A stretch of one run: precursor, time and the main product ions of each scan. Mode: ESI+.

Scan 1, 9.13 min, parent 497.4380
-----
    (421.1668) 100
    (453.1630) 84
    (422.1515) 23
    (454.1917) 19
    (465.1646) 17
    (285.1549) 15
    (403.1287) 7
    (466.1099) 5
    (286.1204) 4
    (423.2674) 4
    (468.2312) 3
    (455.2078) 3
    (404.2174) 3
    (435.1616) 2
-----

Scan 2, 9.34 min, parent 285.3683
-----
    (165.0355) 100
    (177.0714) 35
    (191.0194) 30
    (121.1224) 26
    (137.0622) 20
    (119.0998) 16
    (257.1114) 15
    (239.1011) 15
    (163.0512) 12
    (179.0446) 11
    (189.0325) 10
    (166.0600) 9
    (161.0288) 8
    (267.0971) 7
    (133.0864) 7
    (178.0656) 7
    (197.0708) 7
    (175.0526) 6
    (211.1649) 6
    (229.1366) 5
    (145.1110) 5
    (215.0652) 5
-----

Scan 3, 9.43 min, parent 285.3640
-----
    (165.0556) 100
    (177.0542) 52
    (121.1540) 23
    (137.0712) 18
    (191.0527) 15
    (239.0950) 14
    (267.1120) 14
    (197.0593) 13
    (178.0405) 11
    (179.0974) 11
    (221.1100) 9
    (257.0714) 9
    (166.0695) 7
    (145.1104) 6
    (211.1082) 6
    (189.0450) 6
    (117.1190) 6
    (193.0446) 6
    (175.0754) 6
    (242.1133) 6
    (105.1316) 5
    (133.1593) 5
-----

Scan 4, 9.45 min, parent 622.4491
-----
    (502.0813) 100
    (503.0526) 60
    (504.0459) 16
    (475.1183) 15
    (476.1050) 7
    (501.1306) 6
    (527.0620) 5
    (474.1057) 4
    (490.0639) 3
    (382.9656) 3
    (381.9622) 3
    (477.0920) 2
    (355.0477) 2
    (514.0717) 2
    (340.0570) 2
    (371.0005) 2
    (356.0178) 2
    (528.0712) 2
    (491.0529) 2
-----

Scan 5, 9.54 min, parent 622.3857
-----
    (502.0809) 100
    (503.0623) 52
    (475.1180) 17
    (504.0979) 9
    (476.0549) 9
    (474.1380) 5
    (490.0552) 5
    (338.0591) 4
    (501.1272) 4
    (382.9826) 4
    (381.9946) 3
    (383.9649) 3
    (530.1111) 3
    (477.0644) 2
    (491.0899) 2
    (505.1442) 2
    (355.9363) 2
-----

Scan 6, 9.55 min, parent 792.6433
-----
    (728.3169) 100
    (729.2689) 44
    (730.2834) 12
    (638.1476) 6
    (639.1824) 2
-----

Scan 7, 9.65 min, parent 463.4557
-----
    (445.2706) 100
    (421.2905) 70
    (403.3069) 39
    (446.2560) 30
    (422.3073) 23
    (404.2911) 16
    (263.1785) 13
    (427.2279) 10
    (447.3022) 5
    (428.2877) 4
    (373.2329) 3
    (443.2862) 2
    (423.3242) 2
-----

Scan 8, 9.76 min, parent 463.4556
-----
    (445.2791) 100
    (421.3135) 49
    (281.1511) 35
    (403.2891) 34
    (427.2804) 25
    (263.1650) 24
    (305.0789) 23
    (446.2824) 21
    (405.2885) 14
    (419.2560) 11
    (422.2830) 10
    (306.1444) 10
    (255.1743) 8
    (404.3295) 7
    (428.3154) 7
    (447.1246) 7
    (435.3277) 7
    (181.1240) 7
    (282.1299) 6
    (444.2646) 5
    (443.2911) 5
    (385.2352) 5
-----

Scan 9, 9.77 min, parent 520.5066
-----
    (502.2874) 100
    (184.0766) 28
    (503.3010) 28
    (504.2912) 10
    (492.2417) 3
    (443.2151) 3
    (179.1159) 3
    (301.0530) 3
    (185.0810) 2
    (351.1467) 2
    (361.0397) 2
-----

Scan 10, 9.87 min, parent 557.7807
-----
    (521.4303) 100
    (539.3881) 98
    (522.4099) 39
    (540.3939) 33
    (503.3479) 13
    (504.4073) 11
    (415.4073) 8
    (487.3248) 7
    (409.3916) 6
    (405.3196) 6
    (451.3476) 6
    (401.3377) 6
    (279.3344) 5
    (434.3395) 5
    (538.3228) 5
    (211.0872) 5
    (369.3973) 5
    (537.2855) 5
    (423.3119) 5
    (437.3405) 5
    (265.2222) 4
    (293.2557) 4
-----

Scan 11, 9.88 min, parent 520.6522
-----
    (503.3562) 100
    (502.2488) 58
    (432.2975) 35
    (504.3300) 28
    (431.2368) 27
    (433.3176) 19
    (451.3918) 19
    (501.1933) 15
    (184.0391) 13
    (423.2780) 13
    (461.2760) 13
    (475.1614) 12
    (419.3654) 12
    (253.1557) 11
    (415.3260) 11
    (267.2390) 11
    (416.2481) 11
    (409.3194) 10
    (379.3733) 10
    (460.2275) 10
    (405.3029) 9
    (335.2564) 9
-----

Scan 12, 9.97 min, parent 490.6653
-----
    (472.2772) 100
    (454.2773) 84
    (455.3101) 28
    (473.2393) 26
    (436.2421) 15
    (456.2719) 7
    (292.1335) 7
    (256.0804) 5
    (437.3423) 4
    (316.1965) 4
    (230.0753) 4
    (474.2820) 3
    (274.0419) 2
-----

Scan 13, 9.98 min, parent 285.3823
-----
    (165.0784) 100
    (177.0870) 43
    (257.1227) 15
    (121.1204) 15
    (267.1164) 14
    (191.0224) 13
    (239.1256) 12
    (197.0763) 11
    (137.0462) 10
    (211.0714) 10
    (178.1100) 10
    (119.1140) 10
    (117.0860) 10
    (249.0677) 9
    (179.0270) 9
    (105.0945) 8
    (225.0966) 8
    (221.1117) 8
    (189.0827) 8
    (229.0903) 7
    (215.0791) 7
    (147.0022) 7
-----

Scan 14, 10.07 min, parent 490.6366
-----
    (472.2830) 100
    (454.2657) 63
    (473.2521) 36
    (455.2733) 25
    (436.2797) 13
    (292.0856) 5
    (456.2504) 5
    (437.2471) 5
    (474.2426) 3
    (256.0809) 2
    (248.0766) 2
    (273.9984) 2
    (316.1401) 2
-----

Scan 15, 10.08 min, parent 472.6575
-----
    (454.2935) 100
    (455.2761) 34
    (316.1365) 11
    (456.2875) 8
    (274.0857) 3
    (342.1299) 3
    (358.1945) 2
    (317.1244) 2
-----

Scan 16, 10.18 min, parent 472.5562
-----
    (454.2716) 100
    (455.2691) 31
    (316.1392) 11
    (456.2514) 5
    (274.0526) 3
    (247.9947) 3
    (342.1434) 3
    (317.1412) 2
-----

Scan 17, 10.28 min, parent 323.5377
-----
    (235.1639) 100
    (305.2665) 96
    (245.1733) 47
    (137.1656) 43
    (151.1373) 42
    (109.1320) 36
    (263.1889) 36
    (221.1471) 33
    (175.1537) 24
    (253.0720) 24
    (217.1116) 23
    (193.0701) 22
    (304.1924) 20
    (249.1802) 20
    (267.1191) 19
    (207.0892) 18
    (287.0871) 17
    (167.1261) 16
    (165.1344) 15
    (121.1171) 14
    (147.1171) 12
    (153.0243) 12
-----

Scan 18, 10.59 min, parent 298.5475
-----
    (279.2011) 100
    (268.1157) 52
    (262.2095) 29
    (263.1155) 22
    (243.2407) 18
    (163.0840) 11
    (280.1318) 11
    (157.1451) 11
    (107.0844) 9
    (270.3318) 8
    (133.0835) 6
    (153.0822) 6
    (201.0838) 5
    (271.2978) 3
    (151.1113) 2
    (179.9562) 2
-----

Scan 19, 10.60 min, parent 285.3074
-----
    (165.0366) 100
    (177.0583) 49
    (121.1297) 24
    (191.0483) 18
    (267.0336) 16
    (197.0614) 15
    (179.0655) 15
    (137.0504) 14
    (119.1046) 13
    (178.0196) 10
    (239.0931) 10
    (193.0323) 9
    (189.0929) 9
    (221.0674) 9
    (211.1075) 8
    (166.0604) 6
    (205.0539) 6
    (225.1472) 6
    (145.0790) 5
    (202.9603) 5
    (242.0995) 5
    (231.1232) 4
-----

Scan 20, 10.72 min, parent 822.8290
-----
    (661.2349) 100
    (384.1427) 72
    (645.2531) 47
    (400.1350) 40
    (662.2089) 33
    (561.2057) 28
    (385.1628) 19
    (401.1603) 15
    (545.2109) 13
    (663.2305) 13
    (646.2918) 12
    (266.1029) 9
    (562.1603) 8
    (282.0447) 7
    (284.1797) 6
    (402.1617) 5
    (563.2196) 3
    (546.2103) 3
    (580.1638) 2
    (300.0733) 2
-----

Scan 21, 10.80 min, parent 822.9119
-----
    (663.2859) 100
    (764.3140) 75
    (765.2699) 28
    (661.2946) 19
    (766.3156) 7
    (563.2120) 5
    (400.1619) 4
    (384.1609) 4
    (662.2951) 4
    (599.2734) 4
    (803.2916) 4
    (603.1482) 3
    (561.2512) 3
    (736.3787) 3
    (402.1902) 3
    (604.1843) 3
    (737.3260) 2
-----

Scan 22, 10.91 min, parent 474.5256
-----
    (456.2796) 100
    (438.2689) 62
    (314.1104) 44
    (457.2282) 34
    (315.1183) 13
    (439.2483) 12
    (458.2740) 7
    (332.1435) 5
    (455.2504) 5
    (440.2574) 5
    (442.3055) 4
    (231.1465) 4
    (226.1002) 3
    (292.0352) 3
    (344.1772) 2
    (294.0652) 2
    (360.2659) 2
-----

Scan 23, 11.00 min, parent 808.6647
-----
    (764.3132) 100
    (647.2499) 90
    (386.1610) 39
    (765.2792) 39
    (648.2208) 32
    (563.2321) 29
    (384.1390) 19
    (266.0636) 13
    (585.2506) 10
    (545.2035) 10
    (387.1605) 9
    (547.2023) 8
    (603.2134) 8
    (404.1496) 7
    (649.2352) 7
    (564.2626) 7
    (766.3146) 7
    (302.1079) 7
    (385.2157) 6
    (284.1051) 5
    (463.1805) 5
    (342.1089) 5
-----

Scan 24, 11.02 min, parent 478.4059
-----
    (191.9846) 100
    (354.0593) 76
    (460.2238) 61
    (356.0961) 46
    (336.0753) 40
    (217.9894) 34
    (270.0561) 31
    (248.0142) 27
    (355.0842) 20
    (312.0214) 20
    (338.1017) 20
    (247.0221) 20
    (285.9953) 19
    (272.1101) 17
    (357.1147) 16
    (328.0955) 15
    (260.0069) 15
    (461.2391) 15
    (337.1047) 14
    (314.0753) 13
    (203.9114) 11
    (458.2368) 9
-----

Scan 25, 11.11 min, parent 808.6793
-----
    (647.2574) 100
    (764.2794) 52
    (648.2493) 29
    (558.3691) 29
    (765.2994) 23
    (386.1699) 22
    (384.1615) 12
    (563.2458) 12
    (668.1229) 9
    (547.1829) 8
    (559.2791) 7
    (545.1536) 6
    (603.2339) 6
    (509.1185) 6
    (774.3157) 5
    (789.1718) 5
    (762.2737) 5
    (791.5850) 4
    (404.1478) 4
    (763.3020) 4
    (564.1965) 4
    (585.2375) 4
-----

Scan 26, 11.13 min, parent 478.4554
-----
    (191.9917) 100
    (354.0956) 83
    (460.2084) 61
    (218.0003) 45
    (356.1047) 41
    (336.0804) 35
    (247.0100) 24
    (248.0001) 24
    (270.0517) 23
    (338.0925) 19
    (461.1450) 19
    (286.0386) 18
    (231.9921) 16
    (312.0200) 15
    (203.9974) 14
    (298.0772) 12
    (259.9872) 12
    (355.1025) 12
    (314.0157) 11
    (357.0966) 11
    (272.0476) 10
    (235.9560) 10
-----

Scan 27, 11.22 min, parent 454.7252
-----
    (436.2548) 100
    (437.2766) 34
    (230.0462) 32
    (256.0807) 21
    (438.2619) 16
    (286.0997) 9
    (298.1035) 8
    (231.1671) 7
    (244.0636) 5
    (218.0800) 4
    (258.1062) 4
    (324.1774) 4
    (257.0554) 3
    (342.1637) 3
    (314.1473) 3
    (340.0865) 2
-----

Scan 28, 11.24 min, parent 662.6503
-----
    (336.1905) 100
    (549.2770) 96
    (449.2337) 35
    (550.2192) 24
    (337.2018) 22
    (218.1508) 12
    (354.2122) 10
    (450.2129) 8
    (236.1275) 5
    (551.2371) 4
    (614.2733) 3
    (350.1802) 3
    (196.1652) 2
    (543.3738) 2
    (338.1530) 2
    (563.2298) 2
    (467.1967) 2
-----

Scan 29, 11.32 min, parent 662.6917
-----
    (549.2485) 100
    (336.1571) 92
    (449.2189) 30
    (550.2310) 22
    (337.1316) 16
    (218.1164) 11
    (354.1677) 9
    (450.2304) 8
    (551.2477) 5
    (338.2017) 4
    (236.0464) 3
    (219.1066) 3
-----

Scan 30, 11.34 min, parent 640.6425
-----
    (196.1151) 100
    (214.1046) 50
    (527.2503) 40
    (427.2547) 26
    (528.2533) 16
    (612.2722) 12
    (197.0796) 6
    (215.0708) 6
    (622.3231) 5
    (428.1550) 5
    (186.2190) 5
    (499.1940) 4
    (314.1398) 4
    (529.3145) 3
    (346.0844) 2
    (414.1301) 2
    (445.1833) 2
    (268.0743) 2
-----

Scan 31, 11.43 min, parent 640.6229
-----
    (196.1162) 100
    (214.0955) 53
    (527.2582) 40
    (427.2308) 32
    (612.3123) 26
    (528.2417) 14
    (197.0957) 8
    (186.1386) 7
    (613.3924) 7
    (314.1479) 6
    (428.2315) 6
    (445.1817) 5
    (215.1285) 3
    (399.2320) 3
    (444.9408) 3
    (210.1516) 3
    (345.1912) 3
    (429.1139) 2
    (398.7431) 2
-----

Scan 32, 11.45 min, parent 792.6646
-----
    (631.2149) 100
    (531.2203) 73
    (559.1890) 56
    (384.1493) 38
    (370.1573) 31
    (645.2505) 29
    (632.2152) 26
    (532.2263) 19
    (560.2081) 14
    (385.1389) 11
    (646.2632) 10
    (459.1784) 8
    (575.1614) 8
    (266.0822) 8
    (371.1445) 8
    (633.2401) 7
    (533.2275) 7
    (545.2317) 7
    (298.1278) 6
    (284.1461) 4
    (402.1877) 4
    (546.2031) 3
-----

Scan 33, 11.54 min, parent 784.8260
-----
    (262.0798) 100
    (244.0969) 55
    (523.2198) 24
    (362.1609) 18
    (756.3500) 16
    (541.1971) 14
    (263.1004) 12
    (524.2361) 10
    (623.1909) 10
    (234.0587) 9
    (245.1265) 7
    (495.0187) 7
    (280.0968) 5
    (656.2371) 3
    (540.6320) 3
    (766.2781) 3
    (542.1025) 3
    (364.1629) 3
    (363.3008) 2
    (624.2013) 2
    (657.3145) 2
-----

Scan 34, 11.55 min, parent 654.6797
-----
    (210.1335) 100
    (196.0912) 73
    (214.0585) 53
    (541.3036) 44
    (228.0707) 37
    (626.3561) 17
    (442.1180) 14
    (542.3607) 12
    (542.1152) 11
    (441.2095) 11
    (427.1118) 11
    (199.8393) 10
    (215.0441) 10
    (540.8754) 10
    (440.8979) 9
    (197.1088) 8
    (627.2418) 8
    (281.9597) 8
    (428.3607) 8
    (185.9284) 6
    (441.3413) 6
    (459.8662) 6
-----

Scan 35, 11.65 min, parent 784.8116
-----
    (262.1079) 100
    (244.1330) 44
    (523.2432) 23
    (234.1359) 12
    (541.0519) 11
    (245.1484) 11
    (623.2355) 11
    (756.3114) 10
    (362.1774) 10
    (263.0497) 8
    (441.1473) 5
    (541.2588) 5
    (363.1708) 4
    (495.2155) 4
    (505.2065) 3
    (524.0893) 3
    (524.2615) 3
    (280.1389) 3
    (657.3248) 3
    (542.0588) 3
    (541.6551) 2
    (757.2357) 2
-----

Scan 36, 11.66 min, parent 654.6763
-----
    (196.1111) 100
    (210.1165) 84
    (541.2504) 83
    (214.1042) 70
    (626.3138) 36
    (228.0876) 34
    (441.2296) 27
    (427.2140) 15
    (542.2685) 12
    (627.3371) 10
    (541.9406) 8
    (413.2125) 8
    (200.1476) 7
    (527.3383) 6
    (328.1495) 5
    (458.9707) 5
    (399.1731) 5
    (626.9024) 5
    (412.7410) 5
    (268.1763) 5
    (197.1030) 4
    (540.8545) 4
-----

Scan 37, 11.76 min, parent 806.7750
-----
    (645.2528) 100
    (384.1457) 79
    (545.1935) 39
    (646.2125) 30
    (385.1264) 18
    (266.0975) 11
    (546.1888) 9
    (284.1123) 5
    (647.1733) 4
    (402.1516) 3
    (386.1685) 3
    (563.3168) 3
-----

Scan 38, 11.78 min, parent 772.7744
-----
    (611.2474) 100
    (384.1435) 81
    (645.2435) 47
    (511.2391) 41
    (350.1735) 31
    (612.2443) 28
    (385.1586) 21
    (512.2505) 14
    (545.2367) 13
    (266.0870) 11
    (646.2559) 9
    (351.1771) 9
    (402.1564) 7
    (546.1918) 6
    (284.1175) 6
    (613.2355) 5
    (232.1372) 5
    (386.1662) 3
    (352.1402) 2
    (244.1266) 2
    (529.2128) 2
-----

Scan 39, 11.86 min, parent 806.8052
-----
    (645.2739) 100
    (384.1741) 84
    (646.2517) 39
    (545.2012) 35
    (385.1476) 25
    (266.1010) 12
    (546.2318) 11
    (284.1533) 5
    (402.1448) 5
    (647.2094) 4
    (386.1621) 3
    (547.2573) 2
    (285.1348) 2
-----

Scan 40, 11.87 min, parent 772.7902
-----
    (611.2614) 100
    (384.1573) 89
    (645.2549) 41
    (511.2069) 37
    (350.1580) 34
    (612.2365) 27
    (545.2328) 22
    (385.1467) 21
    (266.1052) 12
    (646.1989) 10
    (402.1357) 7
    (351.1868) 6
    (512.1985) 6
    (284.1396) 4
    (613.2117) 4
    (368.1769) 4
    (232.1283) 4
    (352.1942) 4
    (647.2168) 3
    (386.1939) 3
    (546.2466) 3
    (513.2710) 2
-----

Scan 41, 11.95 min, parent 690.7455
-----
    (577.2612) 100
    (350.1707) 73
    (364.1671) 43
    (578.2463) 23
    (463.2472) 23
    (351.1624) 17
    (477.2543) 12
    (232.0901) 11
    (464.2753) 7
    (365.2039) 6
    (218.1414) 5
    (579.2762) 4
    (382.2010) 4
    (368.1806) 4
    (478.2603) 4
    (352.1368) 4
    (563.1695) 3
    (250.0580) 3
-----

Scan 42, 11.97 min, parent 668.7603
-----
    (210.1373) 100
    (228.1149) 42
    (555.2849) 42
    (196.1212) 23
    (441.2311) 23
    (214.0970) 17
    (556.3077) 16
    (640.3406) 14
    (211.1708) 14
    (640.0605) 8
    (459.1324) 8
    (328.2219) 7
    (455.2885) 6
    (442.1907) 6
    (557.3708) 3
    (456.2953) 3
    (200.1273) 3
    (454.3286) 3
    (641.1476) 3
    (229.1704) 2
    (440.9680) 2
    (528.2406) 2
-----

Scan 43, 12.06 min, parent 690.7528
-----
    (577.2759) 100
    (350.1938) 71
    (364.1931) 39
    (463.2259) 24
    (578.2919) 23
    (351.1882) 14
    (232.1211) 12
    (477.2569) 11
    (365.2011) 8
    (368.1679) 6
    (464.2020) 5
    (579.2782) 5
    (218.0796) 4
    (250.1889) 4
    (210.1155) 3
    (478.2682) 3
    (382.2165) 2
    (481.2023) 2
    (352.1863) 2
-----

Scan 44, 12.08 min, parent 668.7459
-----
    (210.1453) 100
    (228.1284) 65
    (555.3066) 42
    (196.1038) 35
    (640.3378) 29
    (214.1495) 27
    (441.2286) 24
    (556.2951) 15
    (211.1756) 15
    (455.1827) 13
    (200.0016) 9
    (229.1339) 6
    (328.2190) 6
    (197.1024) 6
    (456.2842) 6
    (459.0795) 5
    (641.1763) 4
    (215.1328) 3
    (268.1937) 3
    (442.0934) 3
    (473.2505) 3
    (412.4346) 3
-----

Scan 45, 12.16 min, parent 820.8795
-----
    (659.2702) 100
    (398.1991) 69
    (660.2392) 37
    (384.1687) 28
    (559.2145) 24
    (399.1945) 15
    (545.1997) 12
    (560.2467) 9
    (266.1193) 7
    (385.1928) 6
    (280.1714) 6
    (661.3110) 6
    (561.2261) 3
    (546.1873) 3
    (400.1833) 3
    (284.0871) 2
-----

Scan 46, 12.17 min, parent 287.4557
-----
    (269.1693) 100
    (175.1249) 39
    (203.1308) 20
    (270.1719) 18
    (161.0824) 16
    (189.0809) 14
    (213.1350) 14
    (123.1257) 14
    (147.0918) 9
    (259.2708) 8
    (199.1678) 7
    (163.1299) 7
    (229.1694) 7
    (231.1672) 6
    (151.1044) 6
    (176.0823) 6
    (135.0583) 6
    (204.1263) 5
    (227.1498) 5
    (173.0447) 5
    (133.1599) 4
    (149.1126) 4
-----

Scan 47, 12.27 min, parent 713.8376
-----
    (668.3270) 100
    (669.2942) 31
    (210.1377) 11
    (228.2085) 6
    (640.3303) 4
    (670.3269) 3
    (196.1495) 3
    (555.2623) 2
    (211.1786) 2
    (214.0959) 2
-----

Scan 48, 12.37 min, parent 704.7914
-----
    (591.2981) 100
    (364.1980) 99
    (592.2798) 27
    (477.2030) 26
    (350.1881) 21
    (365.2142) 21
    (577.2661) 19
    (232.1428) 15
    (478.2372) 9
    (382.1498) 7
    (378.2605) 6
    (491.2093) 5
    (351.2032) 4
    (593.2480) 4
    (578.2240) 4
    (368.2222) 3
    (366.2107) 3
    (250.1064) 3
    (463.2789) 3
    (495.2290) 3
    (383.2071) 2
-----

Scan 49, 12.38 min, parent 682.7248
-----
    (210.1374) 100
    (228.1140) 56
    (569.2845) 33
    (455.2323) 25
    (654.3454) 15
    (224.1703) 14
    (570.2836) 12
    (211.1119) 8
    (200.1003) 8
    (229.0781) 5
    (473.2701) 5
    (456.2291) 5
    (555.3085) 4
    (655.3221) 4
    (342.0797) 4
    (196.1479) 4
    (441.2404) 3
    (242.1063) 3
    (556.2526) 3
    (214.1831) 3
    (199.8607) 2
-----

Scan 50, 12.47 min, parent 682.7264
-----
    (210.1269) 100
    (228.1110) 61
    (569.3169) 38
    (654.3581) 19
    (455.2295) 17
    (211.0969) 14
    (570.3409) 13
    (456.2371) 9
    (229.1651) 9
    (200.1451) 7
    (342.0919) 4
    (655.3797) 3
    (472.8000) 3
    (454.9339) 3
    (224.1938) 2
    (426.2774) 2
    (359.2292) 2
-----

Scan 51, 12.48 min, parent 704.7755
-----
    (364.1899) 100
    (591.2704) 85
    (477.2424) 32
    (592.2723) 23
    (365.1939) 21
    (232.1351) 12
    (382.1833) 7
    (478.2544) 5
    (366.2096) 4
    (250.1134) 4
    (593.3019) 3
    (210.1169) 2
    (495.2466) 2
-----

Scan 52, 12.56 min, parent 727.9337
-----
    (682.3672) 100
    (683.3412) 33
    (210.1154) 18
    (228.1279) 9
    (684.3431) 6
    (455.2298) 5
    (569.3438) 3
    (655.3827) 3
    (570.3553) 3
-----

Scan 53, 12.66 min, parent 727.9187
-----
    (682.3461) 100
    (683.3420) 31
    (210.1507) 15
    (228.1283) 8
    (684.3536) 4
    (569.3120) 3
    (455.2579) 3
    (654.3278) 3
    (473.2053) 3
    (211.1582) 3
-----

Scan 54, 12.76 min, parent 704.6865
-----
    (364.1937) 100
    (591.2806) 89
    (477.2546) 33
    (592.2758) 22
    (365.1954) 18
    (232.1353) 14
    (382.2231) 8
    (478.2635) 6
    (593.2946) 3
    (250.0814) 3
    (366.2230) 2
    (495.2557) 2
    (383.2422) 2
-----

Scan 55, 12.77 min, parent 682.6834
-----
    (210.1362) 100
    (228.1112) 69
    (569.3187) 32
    (455.2745) 25
    (654.4166) 18
    (342.2146) 8
    (211.1733) 8
    (570.2734) 7
    (200.1214) 6
    (456.2252) 6
    (229.1349) 5
    (655.3383) 4
    (473.2327) 3
    (343.0983) 3
    (282.1753) 3
    (360.2711) 2
-----

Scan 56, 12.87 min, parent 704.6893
-----
    (364.2003) 100
    (591.2913) 100
    (477.2643) 31
    (592.2902) 22
    (365.1919) 21
    (232.1178) 13
    (382.1823) 10
    (593.2275) 4
    (478.2347) 4
    (495.2776) 4
    (233.0966) 3
    (366.1587) 3
    (250.1581) 3
    (383.2236) 3
-----

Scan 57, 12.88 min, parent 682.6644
-----
    (210.1493) 100
    (228.1308) 62
    (569.2455) 33
    (455.2354) 18
    (654.3925) 12
    (211.1594) 11
    (570.2295) 5
    (229.0901) 5
    (611.3815) 5
    (342.1744) 4
    (456.3329) 4
    (655.2138) 4
    (224.1437) 4
    (664.3256) 4
    (427.2951) 4
    (282.1986) 3
    (541.3196) 3
    (360.1966) 3
    (200.0244) 2
    (359.1992) 2
-----

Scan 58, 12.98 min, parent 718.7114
-----
    (364.2314) 100
    (605.2950) 90
    (591.3027) 69
    (378.2087) 41
    (491.3044) 34
    (592.3239) 19
    (606.2472) 19
    (365.1871) 18
    (477.2990) 17
    (246.1185) 13
    (232.1358) 13
    (379.2169) 9
    (350.1772) 8
    (492.2733) 6
    (382.2179) 6
    (264.1646) 5
    (366.1680) 4
    (396.2107) 4
    (607.2528) 4
    (250.1704) 3
    (478.2310) 3
    (509.3166) 3
-----

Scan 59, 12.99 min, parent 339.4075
-----
    (321.3049) 100
    (303.2795) 29
    (322.2470) 18
    (304.3043) 10
    (227.2294) 10
    (255.1950) 9
    (213.1703) 7
    (185.1094) 6
    (199.1349) 6
    (269.2136) 6
    (241.2724) 6
    (149.1555) 5
    (163.1779) 5
    (191.1718) 4
    (177.1547) 4
    (209.1373) 4
    (283.2299) 4
    (195.1997) 4
    (237.2102) 4
    (111.1050) 3
    (205.1898) 3
    (223.1375) 3
-----

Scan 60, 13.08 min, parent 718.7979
-----
    (605.2875) 100
    (364.1841) 92
    (378.2301) 46
    (591.2800) 45
    (365.1814) 26
    (606.3104) 22
    (491.2292) 17
    (477.2150) 16
    (232.1053) 16
    (592.2966) 13
    (379.1867) 12
    (382.1952) 9
    (246.1382) 9
    (492.2500) 8
    (396.1953) 5
    (607.3860) 5
    (250.0740) 5
    (509.2360) 4
    (593.3770) 3
    (366.2365) 3
    (493.2354) 2
    (350.1280) 2
-----

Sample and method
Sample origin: Fungi
Mass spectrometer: amaZon X
Preparation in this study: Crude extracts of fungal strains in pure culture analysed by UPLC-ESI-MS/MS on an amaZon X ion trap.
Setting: root endosphere isolate
Material: crude extract of pure fungal culture
Method: UPLC-ESI-MS/MS, amaZon X
Study: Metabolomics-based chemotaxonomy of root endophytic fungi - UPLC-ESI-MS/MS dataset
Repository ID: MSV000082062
